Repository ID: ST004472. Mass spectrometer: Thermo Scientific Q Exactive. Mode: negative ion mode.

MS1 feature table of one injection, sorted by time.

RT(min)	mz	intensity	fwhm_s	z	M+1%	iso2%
9.13	159.103	3.9e4	38	-	-	-
9.15	368.161	4.1e5	11	1	22	-
9.15	165.142	2.9e5	14	-	-	-
9.15	165.006	2.2e5	8	-	-	-
9.15	203.174	2.1e5	14	-	-	-
9.15	239.059	2.1e5	11	-	-	-
9.15	112.985	1.6e5	117	-	-	-
9.15	171.102	1.2e5	120	-	-	-
9.15	117.929	1.1e5	50	-	-	-
9.15	158.939	1.1e5	34	-	-	-
9.15	320.997	8.6e4	17	-	-	-
9.15	348.139	7.7e4	14	-	-	-
9.15	314.905	7.2e4	15	-	-	-
9.15	163.063	6.1e4	14	-	-	-
9.15	412.125	6.0e4	15	-	-	-
9.15	80.917	5.4e4	21	-	-	-
9.15	277.015	5.3e4	14	-	-	-
9.15	112.040	5.1e4	28	-	-	-
9.15	203.869	4.8e4	24	-	-	-
9.15	148.970	4.7e4	20	-	-	-
9.15	220.147	4.4e4	14	-	-	-
9.15	247.990	3.8e4	15	-	-	-
9.17	390.143	3.8e5	13	1	20	-
9.17	200.048	2.9e5	8	1	15	39
9.17	72.009	1.8e5	7	-	-	-
9.17	356.171	1.4e5	18	-	-	-
9.17	340.033	1.4e5	18	-	-	-
9.17	115.920	1.3e5	14	-	-	-
9.17	334.152	1.3e5	15	-	-	-
9.17	330.919	1.2e5	15	-	-	-
9.17	445.091	1.1e5	15	-	-	-
9.17	306.083	9.2e4	28	-	-	-
9.17	427.118	8.2e4	13	-	-	-
9.17	538.193	6.9e4	13	-	-	-
9.17	342.029	6.3e4	8	-	-	-
9.17	450.086	5.2e4	8	-	-	-
9.17	332.916	4.5e4	14	-	-	-
9.17	442.085	4.2e4	11	-	-	-
9.17	173.118	4.1e4	22	-	-	-
9.17	183.102	4.0e4	31	-	-	-
9.20	119.050	3.9e5	17	1	11	-
9.20	118.066	2.8e5	18	-	-	-
9.20	302.106	2.5e5	15	1	15	-
9.20	146.061	1.4e5	18	-	-	-
9.20	312.908	1.4e5	15	-	-	-
9.20	256.236	1.0e5	149	-	-	-
9.20	262.048	9.8e4	23	-	-	-
9.20	214.833	9.2e4	18	-	-	-
9.20	577.204	8.4e4	10	-	-	-
9.20	448.102	8.3e4	13	-	-	-
9.20	338.037	7.7e4	13	-	-	-
9.20	88.998	7.5e4	25	-	-	-
9.20	279.989	7.2e4	13	-	-	-
9.20	159.025	6.4e4	10	-	-	-
9.20	158.127	6.3e4	114	-	-	-
9.20	433.135	6.2e4	13	-	-	-
9.20	89.051	6.1e4	27	-	-	-
9.20	378.214	5.8e4	18	-	-	-
9.20	367.106	5.6e4	15	-	-	-
9.20	225.796	5.0e4	11	-	-	-
9.20	160.935	4.7e4	20	-	-	-
9.20	180.066	4.4e4	33	-	-	-
9.20	118.005	4.2e4	37	-	-	-
9.20	196.025	4.2e4	15	-	-	-
9.20	217.836	4.1e4	20	-	-	-
9.20	130.931	3.9e4	25	-	-	-
9.22	171.139	3.5e5	152	-	-	-
9.22	232.069	3.1e5	80	-	-	-
9.22	212.835	1.2e5	15	-	-	-
9.22	409.091	1.0e5	10	-	-	-
9.22	218.006	9.7e4	41	-	-	-
9.22	284.096	6.3e4	15	-	-	-
9.22	153.868	4.3e4	17	-	-	-
9.22	157.077	4.2e4	20	-	-	-
9.22	216.830	4.1e4	14	-	-	-
9.22	304.033	3.9e4	13	-	-	-
9.22	238.004	3.9e4	14	-	-	-
9.22	316.890	3.8e4	20	-	-	-
9.22	211.134	3.7e4	38	-	-	-
9.24	204.064	3.2e5	21	1	12	-
9.24	199.170	2.5e5	151	-	-	-
9.24	249.049	1.7e5	20	-	-	-
9.24	248.054	1.2e5	23	-	-	-
9.24	164.092	1.1e5	18	-	-	-
9.24	189.042	8.2e4	20	-	-	-
9.24	190.026	8.0e4	149	-	-	-
9.24	391.125	8.0e4	17	-	-	-
9.24	280.050	7.9e4	27	-	-	-
9.24	192.030	7.5e4	14	-	-	-
9.24	385.108	7.1e4	15	-	-	-
9.24	309.171	6.3e4	13	-	-	-
9.24	403.074	5.0e4	8	-	-	-
9.24	325.083	4.9e4	14	-	-	-
9.24	411.141	4.7e4	15	-	-	-
9.24	204.046	4.1e4	15	-	-	-
9.24	94.972	3.9e4	73	-	-	-
9.24	173.104	3.8e4	17	-	-	-
9.27	322.061	2.4e5	23	1	15	-
9.27	148.040	1.7e5	33	-	-	-
9.27	72.009	1.7e5	11	-	-	-
9.27	221.104	8.6e4	95	-	-	-
9.27	216.087	8.0e4	8	-	-	-
9.27	209.949	6.6e4	10	-	-	-
9.27	256.006	6.5e4	14	-	-	-
9.27	250.145	5.7e4	31	-	-	-
9.27	160.062	4.1e4	14	-	-	-
9.27	105.979	3.8e4	30	-	-	-
9.27	157.872	3.8e4	11	-	-	-
9.27	197.093	3.7e4	17	-	-	-
9.29	216.051	1.0e5	8	-	-	-
9.29	262.022	7.5e4	13	-	-	-
9.29	141.092	3.9e4	21	-	-	-
9.29	164.108	3.8e4	17	-	-	-
9.29	298.016	3.8e4	20	-	-	-
9.29	185.082	3.8e4	103	-	-	-
9.31	122.033	2.1e5	255	-	-	-
9.31	114.019	9.1e4	120	-	-	-
9.31	207.077	7.7e4	21	-	-	-
9.31	117.056	7.5e4	31	-	-	-
9.31	241.217	6.2e4	106	-	-	-
9.31	210.041	5.7e4	11	-	-	-
9.31	328.078	4.8e4	25	-	-	-
9.31	105.046	4.4e4	23	-	-	-
9.34	186.103	3.3e5	117	-	-	-
9.34	267.094	2.4e5	13	-	-	-
9.34	286.067	9.5e4	23	-	-	-
9.34	190.051	7.5e4	27	-	-	-
9.34	127.001	7.1e4	23	-	-	-
9.34	123.946	4.2e4	21	-	-	-
9.34	139.023	3.8e4	37	-	-	-
9.34	90.010	3.7e4	13	-	-	-
9.36	124.984	3.1e5	14	-	-	-
9.36	164.036	7.2e4	21	-	-	-
9.36	165.019	6.9e4	34	-	-	-
9.36	127.040	4.0e4	113	-	-	-
9.36	332.011	3.8e4	8	-	-	-
9.38	201.124	1.6e5	10	-	-	-
9.38	204.099	7.1e4	11	-	-	-
9.38	281.248	6.6e4	20	-	-	-
9.38	122.024	5.4e4	15	-	-	-
9.38	123.056	4.8e4	10	-	-	-
9.38	165.041	3.8e4	63	-	-	-
9.38	99.045	3.7e4	20	-	-	-
9.41	445.200	2.4e5	9	-	-	-
9.41	346.015	9.9e4	13	-	-	-
9.41	364.124	9.7e4	21	-	-	-
9.41	388.184	8.1e4	21	-	-	-
9.41	405.164	7.1e4	14	-	-	-
9.41	400.054	5.8e4	9	-	-	-
9.41	385.073	5.6e4	13	-	-	-
9.41	444.203	5.3e4	7	-	-	-
9.41	392.069	5.0e4	13	-	-	-
9.41	183.004	4.9e4	17	-	-	-
9.41	187.107	4.8e4	111	-	-	-
9.41	344.025	4.8e4	10	-	-	-
9.41	240.075	4.8e4	13	-	-	-
9.41	282.096	4.7e4	11	-	-	-
9.43	300.106	3.1e5	11	1	14	-
9.43	318.028	2.3e5	11	-	-	-
9.43	218.006	1.6e5	9	-	-	-
9.43	459.196	1.4e5	7	-	-	-
9.43	334.021	9.5e4	10	-	-	-
9.43	517.154	6.5e4	6	-	-	-
9.43	336.018	6.3e4	10	-	-	-
9.43	218.071	5.1e4	9	-	-	-
9.43	436.922	5.1e4	6	-	-	-
9.46	298.044	7.0e4	11	-	-	-
9.46	238.040	5.7e4	23	-	-	-
9.46	218.140	5.3e4	11	-	-	-
9.46	144.111	4.2e4	27	-	-	-
9.46	200.173	4.0e4	30	-	-	-
9.46	361.039	3.9e4	17	-	-	-
9.46	218.137	3.8e4	21	-	-	-
9.46	218.068	3.8e4	14	-	-	-
9.48	240.085	1.2e5	20	-	-	-
9.48	181.009	6.3e4	16	-	-	-
9.48	143.021	5.7e4	25	-	-	-
9.48	123.989	5.6e4	13	-	-	-
9.48	132.982	5.6e4	20	-	-	-
9.48	164.095	5.5e4	11	-	-	-
9.48	307.112	3.8e4	23	-	-	-
9.50	181.073	3.7e5	10	-	-	-
9.50	260.083	1.5e5	32	-	-	-
9.50	322.088	4.4e4	11	-	-	-
9.50	223.020	4.3e4	11	-	-	-
9.53	176.981	4.0e4	13	-	-	-
9.55	109.041	3.1e5	92	-	-	-
9.55	162.056	8.0e4	45	-	-	-
9.55	235.061	5.3e4	30	-	-	-
9.55	145.050	5.2e4	14	-	-	-
9.55	143.991	4.8e4	8	-	-	-
9.57	130.070	3.0e5	4	-	-	-
9.57	242.078	1.8e5	11	1	16	-
9.57	267.090	7.8e4	14	-	-	-
9.57	170.082	7.2e4	15	-	-	-
9.57	163.040	6.2e4	17	-	-	-
9.57	150.948	6.1e4	11	-	-	-
9.57	185.118	5.7e4	16	-	-	-
9.57	218.066	4.9e4	24	-	-	-
9.57	309.170	4.7e4	8	-	-	-
9.57	227.005	4.2e4	39	-	-	-
9.57	214.083	3.7e4	13	-	-	-
9.60	130.104	2.9e5	7	-	-	-
9.60	233.064	1.7e5	38	-	-	-
9.60	130.064	1.2e5	12	-	-	-
9.60	130.069	1.1e5	7	-	-	-
9.60	242.151	1.1e5	10	-	-	-
9.60	295.166	9.2e4	7	-	-	-
9.60	130.052	6.6e4	6	-	-	-
9.60	229.009	5.5e4	122	-	-	-
9.60	127.076	4.7e4	8	-	-	-
9.60	373.173	4.6e4	10	-	-	-
9.62	306.049	1.9e5	17	-	-	-
9.62	299.138	1.4e5	12	-	-	-
9.62	95.980	1.2e5	43	-	-	-
9.62	283.103	1.0e5	11	-	-	-
9.62	166.064	6.2e4	10	-	-	-
9.64	219.101	3.5e5	8	-	-	-
9.64	170.080	3.0e5	18	-	-	-
9.64	317.148	2.2e5	15	-	-	-
9.64	409.147	2.0e5	8	-	-	-
9.64	167.836	2.0e5	17	-	-	-
9.64	236.105	1.8e5	18	-	-	-
9.64	321.080	1.5e5	11	-	-	-
9.64	439.219	1.5e5	7	-	-	-
9.64	244.099	1.3e5	23	-	-	-
9.64	371.180	1.3e5	8	-	-	-
9.64	382.117	1.1e5	7	-	-	-
9.64	216.830	1.1e5	11	-	-	-
9.64	512.286	6.7e4	10	-	-	-
9.64	284.267	6.6e4	21	-	-	-
9.64	448.196	6.6e4	6	-	-	-
9.64	358.065	6.5e4	17	-	-	-
9.67	188.046	4.1e5	17	-	-	-
9.67	359.150	3.3e5	12	1	9	-
9.67	430.223	2.0e5	11	-	-	-
9.67	317.139	1.5e5	15	-	-	-
9.67	377.123	1.4e5	12	-	-	-
9.67	343.172	1.4e5	15	-	-	-
9.67	228.064	1.4e5	18	-	-	-
9.67	252.083	1.3e5	20	-	-	-
9.67	191.034	1.1e5	43	-	-	-
9.67	323.156	1.1e5	14	-	-	-
9.67	227.075	9.9e4	6	-	-	-
9.67	436.240	9.4e4	6	-	-	-
9.67	85.029	8.6e4	148	-	-	-
9.67	71.013	7.6e4	38	-	-	-
9.69	214.833	2.2e5	15	-	-	-
9.69	113.061	1.6e5	17	-	-	-
9.69	147.031	1.0e5	46	-	-	-
9.69	222.021	9.1e4	14	-	-	-
9.69	308.045	7.6e4	24	-	-	-
9.69	99.020	5.6e4	35	-	-	-
9.69	128.045	5.4e4	39	-	-	-
9.71	76.970	2.2e5	65	-	-	-
9.71	173.004	1.9e5	21	-	-	-
9.71	169.833	1.3e5	18	-	-	-
9.71	365.167	9.4e4	14	-	-	-
9.71	130.182	9.3e4	14	-	-	-
9.71	169.087	8.3e4	255	-	-	-
9.71	122.025	7.7e4	38	-	-	-
9.71	159.066	6.7e4	4	-	-	-
9.71	399.142	5.9e4	8	-	-	-
9.71	130.125	5.8e4	13	-	-	-
9.71	125.097	5.4e4	42	-	-	-
9.74	131.138	3.5e5	7	-	-	-
9.74	283.264	2.9e5	56	-	-	-
9.74	212.835	2.8e5	17	-	-	-
9.74	221.800	2.2e5	18	-	-	-
9.74	223.798	2.0e5	17	-	-	-
9.74	214.070	1.4e5	17	-	-	-
9.74	130.060	1.2e5	13	-	-	-
9.74	265.075	9.3e4	170	-	-	-
9.74	175.001	7.8e4	11	-	-	-
9.74	96.977	7.5e4	36	-	-	-
9.74	289.080	7.4e4	17	-	-	-
9.74	74.962	5.9e4	28	-	-	-
9.74	130.023	5.7e4	15	-	-	-
9.74	130.246	5.3e4	11	-	-	-
9.74	130.050	5.3e4	21	-	-	-
9.74	130.046	5.3e4	11	-	-	-
9.74	129.929	4.7e4	11	-	-	-
9.74	187.097	4.5e4	30	-	-	-
9.74	105.955	4.2e4	25	-	-	-
9.76	130.104	2.5e5	11	-	-	-
9.76	225.796	1.4e5	17	-	-	-
9.76	130.061	8.4e4	14	-	-	-
9.76	264.032	8.0e4	14	-	-	-
9.76	138.987	6.4e4	10	-	-	-
9.76	441.153	5.5e4	13	-	-	-
9.76	130.117	5.4e4	11	-	-	-
9.76	227.794	4.7e4	7	-	-	-
9.76	172.098	3.9e4	14	-	-	-
9.76	304.025	3.7e4	6	-	-	-
9.78	221.093	3.4e5	8	1	10	-
9.78	130.072	1.2e5	7	-	-	-
9.78	103.957	6.9e4	18	-	-	-
9.78	157.872	6.7e4	8	-	-	-
9.78	226.013	6.2e4	37	-	-	-
9.78	197.087	4.2e4	7	-	-	-
9.80	121.944	2.1e5	108	-	-	-
9.80	254.036	4.8e4	35	-	-	-
9.80	185.118	4.5e4	28	-	-	-
9.80	153.922	4.3e4	25	-	-	-
9.80	186.077	4.3e4	36	-	-	-
9.80	312.038	3.8e4	25	-	-	-
9.83	171.066	4.3e4	52	-	-	-
9.88	141.070	9.1e4	17	-	-	-
9.90	139.015	9.2e4	18	-	-	-
9.90	190.119	5.6e4	15	-	-	-
9.90	156.965	5.1e4	20	-	-	-
9.90	180.926	5.1e4	15	-	-	-
9.90	243.062	4.8e4	11	-	-	-
9.92	158.939	1.0e5	16	-	-	-
9.92	140.963	9.8e4	15	-	-	-
9.92	196.073	4.0e4	35	-	-	-
9.92	120.987	3.7e4	48	-	-	-
9.95	193.911	5.2e4	20	-	-	-
9.95	173.957	4.8e4	31	-	-	-
9.95	187.107	3.8e4	31	-	-	-
9.97	135.971	3.0e5	61	-	-	-
9.97	190.051	7.3e4	17	-	-	-
9.97	156.005	5.3e4	23	-	-	-
9.99	95.025	2.4e5	176	-	-	-
9.99	139.087	7.9e4	11	-	-	-
9.99	152.996	6.0e4	7	-	-	-
9.99	236.992	5.2e4	18	-	-	-
9.99	192.030	3.7e4	21	-	-	-
10.02	154.947	2.6e5	53	-	-	-
10.02	132.982	1.3e5	18	-	-	-
10.02	223.020	8.8e4	23	-	-	-
10.02	174.056	8.5e4	31	-	-	-
10.02	118.969	8.1e4	117	-	-	-
10.02	176.981	7.3e4	25	-	-	-
10.02	127.001	7.0e4	20	-	-	-
10.02	225.169	5.5e4	35	-	-	-
10.02	174.954	4.2e4	13	-	-	-
10.02	128.900	4.0e4	59	-	-	-
10.04	196.994	2.1e5	23	-	-	-
10.04	235.072	1.6e5	29	1	12	-
10.04	196.025	1.4e5	44	-	-	-
10.04	219.077	1.4e5	21	-	-	-
10.04	192.958	1.3e5	31	-	-	-
10.04	299.006	1.1e5	16	-	-	-
10.04	124.984	9.7e4	18	-	-	-
10.04	256.995	9.2e4	13	-	-	-
10.04	118.030	8.4e4	28	-	-	-
10.04	232.979	8.4e4	21	-	-	-
10.04	99.009	6.6e4	27	-	-	-
10.04	221.030	5.6e4	29	-	-	-
10.04	202.987	3.8e4	23	-	-	-
10.07	129.056	3.5e5	35	-	-	-
10.07	200.023	1.1e5	20	-	-	-
10.07	165.022	7.1e4	14	-	-	-
10.07	124.052	7.1e4	11	-	-	-
10.07	217.104	5.5e4	18	-	-	-
10.07	246.981	4.0e4	20	-	-	-
10.09	224.165	4.0e5	37	-	-	-
10.09	123.048	1.6e5	31	-	-	-
10.09	87.020	1.3e5	41	-	-	-
10.09	130.051	1.1e5	10	-	-	-
10.09	151.040	1.1e5	226	-	-	-
10.09	141.070	1.0e5	45	-	-	-
10.09	180.041	5.6e4	30	-	-	-
10.09	190.121	5.3e4	43	-	-	-
10.09	84.009	4.6e4	20	-	-	-
10.09	110.036	4.4e4	77	-	-	-
10.09	123.020	4.3e4	46	-	-	-
10.09	314.946	4.0e4	18	-	-	-
10.09	121.072	3.8e4	28	-	-	-
10.11	74.024	1.5e5	14	-	-	-
10.11	112.985	1.4e5	119	-	-	-
10.11	120.016	1.2e5	63	-	-	-
10.11	137.024	7.6e4	132	-	-	-
10.11	131.994	5.0e4	11	-	-	-
10.11	149.969	4.4e4	30	-	-	-
10.14	168.066	3.9e5	28	1	8	-
10.14	121.014	1.0e5	34	-	-	-
10.14	166.051	7.9e4	41	-	-	-
10.14	105.979	6.7e4	52	-	-	-
10.14	425.175	5.3e4	6	-	-	-
10.14	211.134	3.7e4	32	-	-	-
10.16	336.148	2.9e5	17	1	7	-
10.16	215.065	2.2e5	15	-	-	-
10.16	314.155	1.4e5	15	-	-	-
10.16	136.862	1.2e5	17	-	-	-
10.16	161.035	9.1e4	35	-	-	-
10.16	254.143	9.1e4	11	-	-	-
10.16	423.286	7.7e4	15	-	-	-
10.16	145.040	6.0e4	24	-	-	-
10.16	124.004	4.9e4	8	-	-	-
10.16	251.161	4.9e4	14	-	-	-
10.18	116.934	3.6e5	25	-	-	-
10.18	294.179	3.1e5	21	-	-	-
10.18	170.080	2.8e5	19	-	-	-
10.18	317.139	2.8e5	14	-	-	-
10.18	233.057	2.3e5	17	-	-	-
10.18	155.874	2.0e5	45	-	-	-
10.18	414.246	1.6e5	12	-	-	-
10.18	221.154	1.5e5	11	-	-	-
